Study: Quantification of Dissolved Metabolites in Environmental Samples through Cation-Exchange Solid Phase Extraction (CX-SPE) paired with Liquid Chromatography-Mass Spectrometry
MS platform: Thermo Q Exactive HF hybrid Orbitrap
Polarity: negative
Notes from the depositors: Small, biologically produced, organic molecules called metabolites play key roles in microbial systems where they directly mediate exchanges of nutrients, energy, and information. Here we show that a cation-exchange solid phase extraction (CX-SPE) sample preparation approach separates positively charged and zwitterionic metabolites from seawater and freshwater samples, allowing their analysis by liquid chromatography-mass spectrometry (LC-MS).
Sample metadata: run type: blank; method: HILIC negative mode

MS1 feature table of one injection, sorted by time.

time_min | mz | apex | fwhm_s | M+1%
1.45 | 223.073 | 4.3e4 | 18 | -
1.45 | 116.034 | 3.7e4 | 12 | -
1.45 | 136.862 | 3.3e4 | 13 | -
1.47 | 332.878 | 1.5e5 | 6 | -
1.47 | 336.873 | 1.3e5 | 7 | -
1.47 | 213.032 | 9.7e4 | 6 | -
1.47 | 211.061 | 7.0e4 | 7 | -
1.47 | 300.972 | 6.8e4 | 5 | -
1.47 | 227.137 | 5.2e4 | 22 | -
1.47 | 251.056 | 4.9e4 | 4 | -
1.47 | 310.939 | 4.8e4 | 7 | -
1.47 | 334.912 | 4.5e4 | 5 | -
1.47 | 255.100 | 4.3e4 | 6 | -
1.47 | 272.959 | 4.2e4 | 6 | -
1.47 | 229.145 | 4.0e4 | 8 | -
1.47 | 189.089 | 3.8e4 | 10 | -
1.48 | 294.844 | 1.4e5 | 6 | -
1.48 | 207.066 | 1.3e5 | 6 | -
1.48 | 163.076 | 1.2e5 | 7 | -
1.48 | 253.145 | 1.2e5 | 8 | -
1.48 | 302.970 | 9.1e4 | 6 | -
1.48 | 292.846 | 8.6e4 | 5 | -
1.48 | 296.842 | 8.6e4 | 6 | -
1.48 | 209.154 | 6.6e4 | 7 | -
1.48 | 256.946 | 5.9e4 | 5 | -
1.50 | 254.966 | 2.4e5 | 5 | -
1.50 | 173.118 | 1.9e5 | 7 | -
1.50 | 382.793 | 1.2e5 | 6 | -
1.50 | 167.053 | 1.2e5 | 20 | -
1.50 | 342.798 | 1.0e5 | 6 | -
1.50 | 388.787 | 9.2e4 | 6 | -
1.50 | 340.801 | 8.9e4 | 6 | -
1.50 | 371.870 | 8.7e4 | 5 | -
1.50 | 350.870 | 8.5e4 | 5 | -
1.50 | 253.087 | 6.9e4 | 6 | -
1.50 | 327.921 | 6.4e4 | 6 | -
1.50 | 258.944 | 5.8e4 | 7 | -
1.50 | 369.872 | 5.2e4 | 6 | -
1.50 | 254.985 | 4.4e4 | 5 | -
1.50 | 162.982 | 4.4e4 | 11 | -
